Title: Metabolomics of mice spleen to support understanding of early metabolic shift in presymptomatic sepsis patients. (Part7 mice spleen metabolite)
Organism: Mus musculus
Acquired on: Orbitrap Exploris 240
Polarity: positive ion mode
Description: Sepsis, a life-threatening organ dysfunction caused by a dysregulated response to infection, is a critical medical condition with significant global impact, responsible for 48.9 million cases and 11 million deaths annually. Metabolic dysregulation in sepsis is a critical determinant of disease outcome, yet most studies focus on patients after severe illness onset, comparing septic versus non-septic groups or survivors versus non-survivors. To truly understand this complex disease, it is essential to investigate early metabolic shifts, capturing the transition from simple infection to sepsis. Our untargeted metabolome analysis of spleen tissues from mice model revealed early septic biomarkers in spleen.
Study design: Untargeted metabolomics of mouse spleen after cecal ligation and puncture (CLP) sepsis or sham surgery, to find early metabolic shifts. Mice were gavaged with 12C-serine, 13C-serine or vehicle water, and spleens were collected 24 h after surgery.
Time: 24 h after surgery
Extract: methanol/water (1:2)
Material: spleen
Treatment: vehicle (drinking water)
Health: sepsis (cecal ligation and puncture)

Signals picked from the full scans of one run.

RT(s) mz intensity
416 72.082 2.9e5
416 842.629 1.3e6
416 842.829 1.3e6
416 865.434 8.4e5
416 842.428 8.0e5
416 843.031 7.7e5
416 679.345 6.7e5
416 866.035 5.8e5
416 731.724 5.8e5
416 498.804 4.5e5
416 702.527 4.3e5
416 588.434 4.0e5
416 866.235 4.0e5
416 721.364 3.9e5
416 721.531 3.9e5
416 701.327 3.7e5
416 848.228 3.2e5
417 607.722 2.0e6
417 766.925 2.0e6
417 613.741 1.7e6
417 613.942 1.5e6
417 276.180 1.0e6
417 766.675 9.8e5
417 365.147 9.8e5
417 613.541 9.6e5
417 614.143 8.5e5
417 379.249 6.7e5
417 772.880 6.1e5
417 227.175 4.6e5
417 511.619 4.5e5
417 614.343 4.4e5
417 511.786 3.6e5
417 408.251 3.4e5
417 798.383 2.8e5
418 750.862 2.2e6
418 529.921 1.8e6
418 608.324 1.7e6
418 765.147 1.4e6
418 764.897 9.5e5
418 773.131 9.3e5
418 608.525 8.6e5
418 500.910 7.4e5
418 628.326 6.9e5
418 628.125 6.6e5
418 627.925 5.8e5
418 478.266 5.4e5
418 805.369 5.3e5
418 453.344 4.6e5
418 84.462 4.6e5
418 790.401 3.9e5
418 628.527 3.7e5
418 790.651 3.2e5
418 247.111 2.1e6
418 437.274 1.9e6
418 712.877 1.8e6
418 713.628 1.2e6
418 180.102 1.1e6
418 570.703 9.8e5
418 570.903 9.1e5
418 570.502 5.6e5
418 950.499 5.3e5
418 663.881 4.1e5
418 933.406 3.9e5
418 950.832 3.6e5
418 821.336 3.3e5
418 712.380 3.1e5
418 115.075 2.8e5
418 88.265 2.7e5
418 933.579 2.6e5
418 425.792 2.6e5
418 88.321 2.5e5
419 610.738 8.9e5
419 311.142 8.3e5
419 610.938 8.2e5
419 682.336 8.1e5
419 611.340 7.7e5
419 401.262 7.5e5
419 536.337 5.8e5
419 622.130 3.9e5
419 622.330 3.6e5
419 933.463 3.3e5
419 933.701 3.3e5
419 933.348 2.8e5
419 436.209 2.7e5
419 231.170 2.5e5
420 777.411 1.6e6
420 777.662 1.6e6
420 763.422 1.6e6
420 802.664 1.4e6
420 320.207 1.4e6
420 802.916 1.1e6
420 611.139 1.0e6
420 500.344 1.0e6
420 777.160 1.0e6
420 763.171 9.7e5
420 382.210 6.2e5
420 802.418 6.0e5
420 803.166 5.3e5
420 679.119 5.3e5
420 933.227 3.7e5
420 678.868 3.4e5
420 621.930 3.3e5
420 687.502 2.4e6
420 299.110 5.3e5
420 277.128 3.9e5
420 185.165 3.2e5
420 324.189 3.1e5
420 757.869 2.9e5
420 514.371 2.9e5
420 590.976 2.5e5
421 462.568 1.7e6
421 318.181 1.7e6
421 113.060 1.6e6
421 874.970 1.5e6
421 801.385 1.4e6
421 423.275 9.8e5
421 219.123 9.0e5
421 352.166 8.2e5
421 704.339 5.9e5
421 772.384 4.3e5
421 819.423 4.2e5
421 783.804 3.9e5
421 727.755 3.9e5
421 534.593 3.7e5
421 691.864 3.3e5
421 340.163 3.1e5
421 241.105 2.7e5
421 720.307 2.3e5
422 659.551 2.1e6
422 747.856 2.0e6
422 659.150 1.3e6
422 659.752 1.2e6
422 763.824 1.1e6
422 81.875 1.1e6
422 81.930 9.2e5
422 829.683 7.5e5
422 747.420 7.2e5
422 829.432 6.8e5
422 227.212 5.8e5
422 747.220 5.6e5
422 774.816 5.5e5
422 733.012 5.3e5
422 837.416 5.0e5
422 733.213 4.7e5
422 316.223 4.7e5
422 346.234 4.3e5
422 747.020 4.1e5
422 763.322 4.1e5
422 81.986 4.0e5
422 728.426 3.7e5
422 733.414 3.5e5
422 692.115 3.3e5
422 203.086 3.1e5
422 758.844 2.8e5
422 829.181 2.8e5
422 529.330 2.2e6
422 659.351 1.9e6
422 445.288 9.6e5
422 299.140 6.9e5
422 778.767 6.7e5
422 747.620 6.6e5
422 659.952 6.3e5
422 378.239 5.9e5
422 767.753 4.5e5
422 479.229 4.2e5
422 819.977 3.5e5
422 376.224 3.0e5
422 212.176 2.8e5
422 509.552 2.5e5
423 111.117 5.7e5
423 276.126 5.7e5
423 69.070 4.4e5
423 730.784 3.5e5
423 158.118 2.7e5
423 730.967 2.7e5
424 467.301 9.2e5
424 342.238 7.1e5
424 203.121 6.7e5
424 364.233 5.7e5
424 803.662 4.0e5
424 730.876 3.7e5
424 720.647 2.9e5
424 213.110 2.9e5
424 588.321 2.5e6
424 630.929 2.4e6
424 631.129 2.2e6
424 630.728 1.5e6
424 631.330 1.3e6
424 631.530 7.7e5
424 311.142 6.9e5
424 765.890 6.3e5
424 793.904 5.9e5
424 919.266 5.4e5
424 766.391 5.0e5
424 453.344 4.2e5
424 325.222 3.8e5
424 881.979 3.7e5
424 793.653 3.3e5
424 802.136 2.8e5
424 730.603 2.4e5
